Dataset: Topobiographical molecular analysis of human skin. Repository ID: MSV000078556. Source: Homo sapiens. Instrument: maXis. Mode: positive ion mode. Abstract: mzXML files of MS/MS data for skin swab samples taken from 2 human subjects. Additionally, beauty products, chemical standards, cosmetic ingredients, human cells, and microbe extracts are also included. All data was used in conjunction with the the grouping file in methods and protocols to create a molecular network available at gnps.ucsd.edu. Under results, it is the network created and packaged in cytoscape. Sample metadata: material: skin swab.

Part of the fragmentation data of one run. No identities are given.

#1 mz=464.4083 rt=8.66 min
mz,intensity
128.9558,21
133.0850,43
134.0889,30
151.0957,33
169.1916,31
177.1102,42
191.1405,25
195.1199,250
196.1227,33
253.2853,30
293.2723,22
341.3392,56
421.3492,32
447.3192,23
447.4018,999
448.4052,294
449.4125,23
450.4216,33

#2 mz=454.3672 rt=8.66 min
mz,intensity
102.0894,70
111.0392,70
112.0835,70
141.1084,73
154.0892,73
179.1017,108
196.1262,136
197.1349,70
201.0900,76
265.2531,73
311.2443,79
407.3589,108
415.3504,140
435.3637,136
436.3755,999
437.3791,314
438.3835,124
439.3570,76

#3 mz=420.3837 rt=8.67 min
mz,intensity
105.0270,101
111.1174,93
117.0867,89
127.1447,85
133.0826,238
134.0890,105
141.1615,93
151.0948,991
169.1984,173
202.1322,93
215.1833,105
217.1916,97
337.1035,109
341.3423,173
401.2107,205
402.2258,246
403.3743,999
404.3777,399

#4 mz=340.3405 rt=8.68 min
mz,intensity
97.0625,33
104.9822,33
105.0315,189
109.0627,31
133.9821,41
161.0972,31
163.0735,999
164.0790,35
177.0853,46
186.1299,36
278.8910,36
279.1899,38
321.3176,40
324.2142,36
325.7159,45
338.1049,842
338.2748,33
338.3340,68

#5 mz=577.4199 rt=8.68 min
mz,intensity
95.0846,169
117.0894,184
135.1144,229
173.1535,427
175.1303,263
231.1913,189
272.1951,139
289.2327,209
327.7621,134
337.1052,581
365.1322,283
563.3420,149
568.9305,999
569.4327,631
569.9279,358
571.4081,433
571.9089,169
575.4258,174

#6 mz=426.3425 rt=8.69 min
mz,intensity
109.1001,793
135.0821,705
135.1190,646
137.0975,675
141.0694,675
155.1028,617
178.1346,617
283.1465,764
313.2925,617
337.1057,823
392.8814,617
393.8751,705
394.0014,705
407.3420,646
423.2006,999
424.1224,705
424.2035,675
424.3625,617

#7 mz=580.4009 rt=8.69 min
mz,intensity
115.1098,236
117.0898,145
173.1502,378
214.1521,223
233.1771,118
337.1073,115
347.2781,175
568.9379,233
569.4327,405
569.9320,290
570.4348,125
571.4107,219
571.9092,263
572.4259,118
577.4445,503
577.7815,111
577.9480,999
578.4496,418

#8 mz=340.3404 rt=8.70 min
mz,intensity
105.0314,515
129.9828,47
135.0774,49
142.9743,47
155.1027,47
161.0391,47
163.0740,999
164.0809,49
177.0879,52
186.1841,52
240.2339,91
289.2481,67
307.1812,57
307.2701,59
309.1957,49
315.1638,49
337.1038,62
338.1071,950

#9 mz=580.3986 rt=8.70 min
mz,intensity
115.1103,197
117.0893,125
173.1505,131
174.1543,102
231.1921,90
298.7331,113
330.2417,125
365.1332,236
407.2911,82
568.9371,169
569.4346,246
569.9411,110
571.4055,312
571.9231,128
577.4438,722
577.5283,95
577.9479,999
578.4526,497

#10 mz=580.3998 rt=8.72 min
mz,intensity
115.1090,213
117.0898,185
173.1523,311
231.1897,185
233.1713,150
243.1729,238
295.2252,196
298.7352,164
568.9312,577
569.4322,286
569.9363,175
570.4296,126
571.4097,555
571.9082,307
572.9040,168
577.4449,975
577.9456,999
578.4464,611

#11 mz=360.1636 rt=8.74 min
mz,intensity
105.0322,225
106.0352,45
163.0732,999
164.0762,112

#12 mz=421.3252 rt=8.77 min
mz,intensity
91.0513,182
109.1021,139
121.0993,139
133.0995,306
144.0992,98
149.0194,259
168.0908,102
174.1363,146
184.1200,164
207.1716,211
217.1564,999
218.1619,168
325.2548,237
337.1039,160
401.2068,150
402.2141,109
403.3240,120
419.2827,131
